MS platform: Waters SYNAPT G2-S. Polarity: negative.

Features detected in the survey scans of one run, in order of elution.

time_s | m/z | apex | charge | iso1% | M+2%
25 | 387.237 | 1.7e2 | - | - | -
25 | 229.173 | 1.3e2 | - | - | -
36 | 410.144 | 2.4e2 | - | - | -
36 | 93.057 | 2.4e2 | - | - | -
36 | 189.939 | 2.3e2 | - | - | -
36 | 353.151 | 2.2e2 | - | - | -
36 | 185.088 | 2.0e2 | - | - | -
39 | 114.999 | 3.2e2 | - | - | -
39 | 333.195 | 3.0e2 | - | - | -
39 | 151.048 | 2.5e2 | - | - | -
39 | 201.118 | 2.1e2 | - | - | -
39 | 327.209 | 1.6e2 | - | - | -
42 | 160.984 | 2.2e2 | - | - | -
42 | 379.202 | 2.2e2 | - | - | -
42 | 173.037 | 1.7e2 | - | - | -
42 | 215.170 | 1.4e2 | - | - | -
42 | 385.174 | 1.4e2 | - | - | -
45 | 221.086 | 4.3e2 | - | - | -
45 | 223.137 | 3.4e2 | - | - | -
45 | 270.206 | 3.2e2 | - | - | -
45 | 193.093 | 2.8e2 | - | - | -
45 | 251.131 | 2.4e2 | - | - | -
45 | 337.177 | 2.4e2 | - | - | -
45 | 349.193 | 2.2e2 | - | - | -
45 | 323.162 | 2.1e2 | - | - | -
45 | 281.172 | 1.9e2 | - | - | -
45 | 295.184 | 1.8e2 | - | - | -
45 | 349.231 | 1.8e2 | - | - | -
45 | 223.102 | 1.6e2 | - | - | -
45 | 463.287 | 1.2e2 | - | - | -
45 | 287.220 | 1.2e2 | - | - | -
48 | 423.139 | 3.6e2 | - | - | -
48 | 225.152 | 3.4e2 | - | - | -
48 | 283.189 | 2.9e2 | - | - | -
48 | 311.217 | 2.8e2 | - | - | -
48 | 209.159 | 2.5e2 | - | - | -
48 | 315.174 | 2.4e2 | - | - | -
48 | 387.272 | 2.0e2 | - | - | -
48 | 469.133 | 1.8e2 | - | - | -
48 | 251.094 | 1.7e2 | - | - | -
48 | 313.195 | 1.4e2 | - | - | -
51 | 217.114 | 2.2e2 | - | - | -
51 | 337.161 | 1.8e2 | - | - | -
51 | 544.282 | 1.3e2 | - | - | -
51 | 156.990 | 1.2e2 | - | - | -
54 | 275.165 | 3.6e2 | - | - | -
54 | 304.910 | 3.4e2 | - | - | -
54 | 161.022 | 2.9e2 | - | - | -
54 | 146.947 | 2.2e2 | - | - | -
54 | 197.033 | 1.5e2 | - | - | -
54 | 253.184 | 1.5e2 | - | - | -
54 | 128.938 | 1.4e2 | - | - | -
57 | 441.233 | 4.0e2 | - | - | -
57 | 295.174 | 2.3e2 | - | - | -
57 | 967.572 | 2.2e2 | - | - | -
57 | 485.253 | 2.0e2 | - | - | -
57 | 666.010 | 1.9e2 | - | - | -
57 | 176.965 | 1.5e2 | - | - | -
57 | 254.043 | 1.5e2 | - | - | -
57 | 440.171 | 1.4e2 | - | - | -
57 | 380.149 | 1.4e2 | - | - | -
57 | 208.030 | 1.3e2 | - | - | -
62 | 287.066 | 2.8e2 | - | - | -
62 | 194.052 | 2.6e2 | - | - | -
62 | 367.203 | 2.3e2 | - | - | -
62 | 257.213 | 2.0e2 | - | - | -
62 | 497.308 | 1.9e2 | - | - | -
62 | 210.044 | 1.7e2 | - | - | -
65 | 197.996 | 2.8e2 | - | - | -
65 | 323.117 | 2.2e2 | - | - | -
65 | 253.083 | 1.9e2 | - | - | -
65 | 249.978 | 1.5e2 | - | - | -
68 | 962.560 | 3.4e2 | - | - | -
68 | 322.207 | 2.1e2 | - | - | -
68 | 162.901 | 2.0e2 | - | - | -
68 | 228.801 | 1.8e2 | - | - | -
68 | 316.734 | 1.8e2 | - | - | -
68 | 182.016 | 1.6e2 | - | - | -
71 | 425.239 | 4.1e2 | - | - | -
71 | 611.270 | 3.7e2 | - | - | -
71 | 345.180 | 3.5e2 | - | - | -
71 | 839.413 | 3.0e2 | - | - | -
71 | 250.145 | 2.7e2 | - | - | -
71 | 223.034 | 1.9e2 | - | - | -
71 | 286.143 | 1.7e2 | - | - | -
71 | 286.968 | 1.5e2 | - | - | -
71 | 338.117 | 1.4e2 | - | - | -
71 | 411.150 | 1.3e2 | - | - | -
71 | 395.156 | 1.2e2 | - | - | -
74 | 410.147 | 2.4e2 | - | - | -
74 | 211.102 | 1.9e2 | - | - | -
74 | 239.070 | 1.8e2 | - | - | -
74 | 469.261 | 1.7e2 | - | - | -
74 | 138.113 | 1.7e2 | - | - | -
74 | 327.253 | 1.7e2 | - | - | -
74 | 336.220 | 1.5e2 | - | - | -
74 | 214.022 | 1.4e2 | - | - | -
74 | 310.143 | 1.4e2 | - | - | -
74 | 93.046 | 1.2e2 | - | - | -
77 | 395.231 | 3.7e2 | - | - | -
77 | 337.175 | 2.3e2 | - | - | -
77 | 565.286 | 1.8e2 | - | - | -
77 | 193.093 | 1.8e2 | - | - | -
77 | 235.929 | 1.8e2 | - | - | -
77 | 443.282 | 1.6e2 | - | - | -
77 | 279.124 | 1.5e2 | - | - | -
77 | 243.181 | 1.4e2 | - | - | -
80 | 950.590 | 3.0e2 | - | - | -
80 | 313.169 | 2.7e2 | - | - | -
80 | 328.178 | 2.6e2 | - | - | -
80 | 255.062 | 2.2e2 | - | - | -
80 | 279.230 | 2.2e2 | - | - | -
80 | 1031.481 | 2.2e2 | - | - | -
80 | 237.080 | 2.2e2 | - | - | -
80 | 357.150 | 2.1e2 | - | - | -
80 | 421.241 | 2.0e2 | - | - | -
80 | 186.119 | 1.9e2 | - | - | -
80 | 222.091 | 1.9e2 | - | - | -
80 | 199.103 | 1.8e2 | - | - | -
80 | 251.096 | 1.7e2 | - | - | -
80 | 251.166 | 1.7e2 | - | - | -
80 | 190.018 | 1.6e2 | - | - | -
80 | 180.919 | 1.5e2 | - | - | -
83 | 515.299 | 2.4e2 | - | - | -
83 | 788.910 | 2.3e2 | - | - | -
83 | 395.253 | 2.0e2 | - | - | -
83 | 146.994 | 1.9e2 | - | - | -
83 | 171.110 | 1.9e2 | - | - | -
83 | 328.175 | 1.9e2 | - | - | -
83 | 365.223 | 1.9e2 | - | - | -
83 | 227.034 | 1.7e2 | - | - | -
83 | 206.015 | 1.7e2 | - | - | -
83 | 613.356 | 1.5e2 | - | - | -
83 | 202.036 | 1.4e2 | - | - | -
83 | 251.061 | 1.3e2 | - | - | -
86 | 341.134 | 2.2e2 | - | - | -
86 | 354.193 | 1.7e2 | - | - | -
86 | 173.037 | 1.6e2 | - | - | -
86 | 299.145 | 1.5e2 | - | - | -
91 | 431.176 | 2.4e2 | - | - | -
91 | 395.161 | 2.1e2 | - | - | -
91 | 437.179 | 1.8e2 | - | - | -
91 | 344.127 | 1.8e2 | - | - | -
91 | 209.098 | 1.5e2 | - | - | -
91 | 363.101 | 1.3e2 | - | - | -
94 | 258.055 | 3.4e2 | - | - | -
94 | 218.986 | 3.2e2 | - | - | -
94 | 514.296 | 2.4e2 | - | - | -
94 | 238.075 | 1.8e2 | - | - | -
94 | 214.056 | 1.7e2 | - | - | -
94 | 310.923 | 1.4e2 | - | - | -
97 | 196.067 | 2.5e2 | - | - | -
97 | 179.078 | 2.3e2 | - | - | -
97 | 323.118 | 1.9e2 | - | - | -
97 | 287.219 | 1.7e2 | - | - | -
97 | 397.141 | 1.5e2 | - | - | -
97 | 738.426 | 1.4e2 | - | - | -
97 | 379.206 | 1.4e2 | - | - | -
97 | 194.995 | 1.3e2 | - | - | -
97 | 151.048 | 1.2e2 | - | - | -
100 | 335.184 | 2.7e2 | - | - | -
100 | 185.969 | 2.7e2 | - | - | -
100 | 293.208 | 1.9e2 | - | - | -
100 | 469.137 | 1.6e2 | - | - | -
100 | 292.983 | 1.2e2 | - | - | -
100 | 157.939 | 1.2e2 | - | - | -
103 | 155.960 | 2.9e2 | - | - | -
103 | 716.425 | 2.2e2 | - | - | -
103 | 134.057 | 1.7e2 | - | - | -
103 | 485.324 | 1.7e2 | - | - | -
103 | 229.147 | 1.6e2 | - | - | -
103 | 285.241 | 1.6e2 | - | - | -
103 | 571.313 | 1.5e2 | - | - | -
106 | 397.215 | 2.6e2 | - | - | -
106 | 1032.485 | 1.6e2 | - | - | -
106 | 117.939 | 1.4e2 | - | - | -
106 | 295.129 | 1.4e2 | - | - | -
106 | 409.129 | 1.3e2 | - | - | -
109 | 195.073 | 2.8e2 | - | - | -
109 | 962.568 | 2.8e2 | 1 | 96 | -
109 | 168.038 | 2.7e2 | - | - | -
109 | 357.154 | 2.4e2 | - | - | -
109 | 367.206 | 2.0e2 | - | - | -
109 | 179.887 | 1.8e2 | - | - | -
109 | 207.047 | 1.6e2 | - | - | -
109 | 152.987 | 1.6e2 | - | - | -
109 | 281.173 | 1.2e2 | - | - | -
109 | 181.008 | 1.1e2 | - | - | -
112 | 253.077 | 1.7e2 | - | - | -
112 | 185.088 | 1.4e2 | - | - | -
112 | 187.141 | 1.2e2 | - | - | -
115 | 354.208 | 2.4e2 | - | - | -
115 | 144.991 | 1.9e2 | - | - | -
115 | 240.029 | 1.8e2 | - | - | -
115 | 792.427 | 1.8e2 | - | - | -
115 | 223.988 | 1.7e2 | - | - | -
120 | 395.249 | 1.9e2 | - | - | -
120 | 251.019 | 1.6e2 | - | - | -
123 | 473.285 | 3.0e2 | - | - | -
123 | 612.282 | 1.8e2 | - | - | -
123 | 338.117 | 1.8e2 | - | - | -
123 | 290.140 | 1.6e2 | - | - | -
123 | 183.108 | 1.5e2 | - | - | -
123 | 251.131 | 1.5e2 | - | - | -
126 | 473.282 | 3.5e2 | - | - | -
126 | 357.151 | 3.2e2 | - | - | -
126 | 101.992 | 2.0e2 | - | - | -
126 | 350.116 | 2.0e2 | - | - | -
126 | 806.350 | 1.9e2 | - | - | -
126 | 544.283 | 1.3e2 | - | - | -
126 | 243.954 | 1.1e2 | - | - | -
129 | 962.562 | 4.1e2 | - | - | -
129 | 267.158 | 2.6e2 | - | - | -
129 | 176.967 | 2.5e2 | - | - | -
129 | 792.434 | 1.8e2 | - | - | -
129 | 1017.568 | 1.6e2 | - | - | -
129 | 263.165 | 1.2e2 | - | - | -
132 | 327.258 | 2.6e2 | - | - | -
132 | 142.990 | 1.7e2 | - | - | -
132 | 361.157 | 1.7e2 | - | - | -
132 | 1065.557 | 1.6e2 | - | - | -
132 | 215.132 | 1.4e2 | - | - | -
135 | 941.560 | 4.2e2 | - | - | -
135 | 353.153 | 2.2e2 | - | - | -
135 | 716.425 | 2.1e2 | - | - | -
135 | 145.060 | 1.9e2 | - | - | -
135 | 336.221 | 1.9e2 | - | - | -
135 | 245.086 | 1.7e2 | - | - | -
135 | 279.124 | 1.6e2 | - | - | -
135 | 229.093 | 1.5e2 | - | - | -
135 | 437.180 | 1.1e2 | - | - | -
138 | 313.099 | 2.5e2 | - | - | -
138 | 395.240 | 2.3e2 | - | - | -
138 | 237.080 | 2.2e2 | - | - | -
138 | 296.042 | 1.9e2 | - | - | -
138 | 251.060 | 1.9e2 | - | - | -
138 | 423.144 | 1.8e2 | - | - | -
138 | 468.196 | 1.7e2 | - | - | -
138 | 322.210 | 1.5e2 | - | - | -
141 | 221.088 | 4.3e2 | - | - | -
141 | 171.991 | 3.1e2 | - | - | -
141 | 181.059 | 1.7e2 | - | - | -
141 | 295.188 | 1.5e2 | - | - | -
141 | 258.044 | 1.5e2 | - | - | -
141 | 294.133 | 1.5e2 | - | - | -
144 | 165.028 | 2.4e2 | - | - | -
144 | 369.163 | 1.9e2 | - | - | -
144 | 194.911 | 1.6e2 | - | - | -
149 | 612.272 | 2.0e2 | - | - | -
149 | 209.088 | 1.9e2 | - | - | -
149 | 254.042 | 1.6e2 | - | - | -
152 | 257.042 | 4.2e2 | - | - | -
152 | 274.981 | 3.9e2 | - | - | -
152 | 544.281 | 3.8e2 | - | - | -
152 | 285.240 | 3.7e2 | - | - | -
152 | 487.280 | 3.6e2 | - | - | -
152 | 287.220 | 3.6e2 | - | - | -
152 | 337.160 | 3.4e2 | - | - | -
152 | 201.118 | 3.3e2 | - | - | -
152 | 227.132 | 3.2e2 | - | - | -
152 | 250.147 | 3.1e2 | - | - | -
152 | 333.200 | 2.8e2 | - | - | -
152 | 181.016 | 2.8e2 | - | - | -
152 | 285.205 | 2.7e2 | - | - | -
152 | 348.944 | 2.7e2 | - | - | -
152 | 323.214 | 2.7e2 | - | - | -
152 | 429.134 | 2.7e2 | - | - | -
152 | 173.126 | 2.6e2 | - | - | -
152 | 293.209 | 2.6e2 | - | - | -
152 | 243.198 | 2.6e2 | - | - | -
152 | 214.055 | 2.6e2 | - | - | -
152 | 335.182 | 2.6e2 | - | - | -
152 | 223.123 | 2.5e2 | - | - | -
152 | 193.095 | 2.4e2 | - | - | -
152 | 497.309 | 2.4e2 | - | - | -
152 | 405.175 | 2.4e2 | - | - | -
152 | 297.017 | 2.4e2 | - | - | -
152 | 257.213 | 2.4e2 | - | - | -
152 | 229.149 | 2.4e2 | - | - | -
152 | 310.145 | 2.4e2 | - | - | -
152 | 471.310 | 2.3e2 | - | - | -
152 | 295.151 | 2.3e2 | - | - | -
152 | 491.330 | 2.2e2 | - | - | -
152 | 229.955 | 2.2e2 | - | - | -
152 | 265.109 | 2.0e2 | - | - | -
152 | 378.145 | 2.0e2 | - | - | -
152 | 251.096 | 2.0e2 | - | - | -
152 | 397.146 | 2.0e2 | - | - | -
152 | 215.134 | 2.0e2 | - | - | -
152 | 224.060 | 1.9e2 | - | - | -
152 | 443.282 | 1.9e2 | - | - | -
152 | 405.250 | 1.9e2 | - | - | -
152 | 228.164 | 1.9e2 | - | - | -
152 | 287.147 | 1.9e2 | - | - | -
152 | 93.046 | 1.8e2 | - | - | -
152 | 243.163 | 1.8e2 | - | - | -
152 | 354.196 | 1.8e2 | - | - | -
152 | 295.119 | 1.8e2 | - | - | -
152 | 186.120 | 1.8e2 | - | - | -
152 | 222.044 | 1.7e2 | - | - | -
152 | 267.196 | 1.7e2 | - | - | -
152 | 367.275 | 1.6e2 | - | - | -
152 | 474.263 | 1.5e2 | - | - | -
152 | 277.179 | 1.4e2 | - | - | -
152 | 395.158 | 1.4e2 | - | - | -
152 | 301.161 | 1.4e2 | - | - | -
155 | 311.217 | 3.1e2 | - | - | -
155 | 251.166 | 3.0e2 | - | - | -
155 | 196.907 | 2.7e2 | - | - | -
155 | 199.031 | 2.6e2 | - | - | -
155 | 432.178 | 2.3e2 | - | - | -
155 | 287.184 | 2.3e2 | - | - | -
155 | 299.147 | 2.2e2 | - | - | -
155 | 151.048 | 2.1e2 | - | - | -
155 | 181.021 | 2.0e2 | - | - | -
155 | 197.160 | 2.0e2 | - | - | -
155 | 225.117 | 1.9e2 | - | - | -
155 | 253.083 | 1.8e2 | - | - | -
155 | 69.007 | 1.5e2 | - | - | -
158 | 323.160 | 2.6e2 | - | - | -
158 | 367.146 | 2.2e2 | - | - | -
158 | 197.033 | 2.1e2 | - | - | -
158 | 197.028 | 2.0e2 | - | - | -
161 | 394.162 | 2.8e2 | - | - | -
161 | 1031.483 | 2.5e2 | - | - | -
161 | 323.120 | 2.5e2 | - | - | -
161 | 327.210 | 2.3e2 | - | - | -
161 | 503.292 | 1.6e2 | - | - | -
164 | 384.150 | 3.4e2 | 1 | 38 | -
164 | 433.316 | 2.0e2 | - | - | -
164 | 131.002 | 1.4e2 | - | - | -
167 | 322.207 | 3.6e2 | - | - | -
167 | 440.167 | 2.6e2 | - | - | -
167 | 387.274 | 2.2e2 | - | - | -
167 | 1065.551 | 1.8e2 | - | - | -
167 | 571.316 | 1.8e2 | - | - | -
167 | 413.180 | 1.7e2 | - | - | -
167 | 951.595 | 1.5e2 | - | - | -
167 | 425.158 | 1.4e2 | - | - | -
167 | 295.171 | 1.2e2 | - | - | -
170 | 290.137 | 2.6e2 | - | - | -
170 | 328.123 | 1.9e2 | - | - | -
170 | 383.132 | 1.7e2 | - | - | -
173 | 185.017 | 2.0e2 | - | - | -
173 | 369.165 | 1.8e2 | - | - | -
173 | 190.018 | 1.8e2 | - | - | -
173 | 253.110 | 1.7e2 | - | - | -
178 | 554.230 | 2.9e2 | - | - | -
178 | 231.934 | 2.5e2 | - | - | -
178 | 514.297 | 2.0e2 | - | - | -
178 | 223.032 | 1.9e2 | - | - | -
178 | 181.017 | 1.8e2 | - | - | -
178 | 239.096 | 1.3e2 | - | - | -
181 | 199.104 | 2.1e2 | - | - | -
181 | 792.429 | 1.6e2 | - | - | -
181 | 269.139 | 1.6e2 | - | - | -
181 | 437.179 | 1.4e2 | - | - | -
184 | 353.132 | 2.7e2 | - | - | -
184 | 411.151 | 2.0e2 | - | - | -
184 | 1032.488 | 1.7e2 | - | - | -
184 | 267.123 | 1.5e2 | - | - | -
184 | 347.110 | 1.4e2 | - | - | -
184 | 261.113 | 1.3e2 | - | - | -
187 | 440.171 | 2.2e2 | - | - | -
187 | 469.137 | 2.2e2 | - | - | -
187 | 135.056 | 1.6e2 | - | - | -
190 | 382.166 | 3.5e2 | - | - | -
190 | 171.991 | 2.5e2 | - | - | -
190 | 212.984 | 1.9e2 | - | - | -
190 | 295.177 | 1.8e2 | - | - | -
193 | 209.099 | 2.6e2 | - | - | -
193 | 323.119 | 2.0e2 | - | - | -
196 | 487.278 | 3.3e2 | - | - | -
196 | 327.258 | 1.8e2 | - | - | -
196 | 134.057 | 1.5e2 | - | - | -
199 | 410.148 | 3.0e2 | - | - | -
199 | 666.014 | 2.0e2 | - | - | -
199 | 251.132 | 1.8e2 | - | - | -
199 | 245.088 | 1.8e2 | - | - | -
199 | 176.967 | 1.5e2 | - | - | -
202 | 967.589 | 2.7e2 | - | - | -
202 | 331.115 | 2.6e2 | - | - | -
202 | 612.275 | 2.4e2 | - | - | -
202 | 145.061 | 2.3e2 | - | - | -
202 | 200.021 | 1.3e2 | - | - | -
207 | 287.221 | 2.1e2 | - | - | -
207 | 310.147 | 2.0e2 | - | - | -
207 | 214.056 | 1.5e2 | - | - | -
210 | 327.121 | 3.2e2 | - | - | -
210 | 365.191 | 2.6e2 | - | - | -
210 | 193.106 | 2.2e2 | - | - | -
210 | 1017.580 | 2.1e2 | 1 | 71 | -
210 | 405.253 | 1.9e2 | - | - | -
210 | 257.178 | 1.9e2 | - | - | -
210 | 599.346 | 1.7e2 | - | - | -
210 | 208.030 | 1.6e2 | - | - | -
210 | 377.075 | 1.6e2 | - | - | -
210 | 227.097 | 1.4e2 | - | - | -
213 | 421.211 | 4.3e2 | - | - | -
213 | 183.018 | 4.2e2 | - | - | -
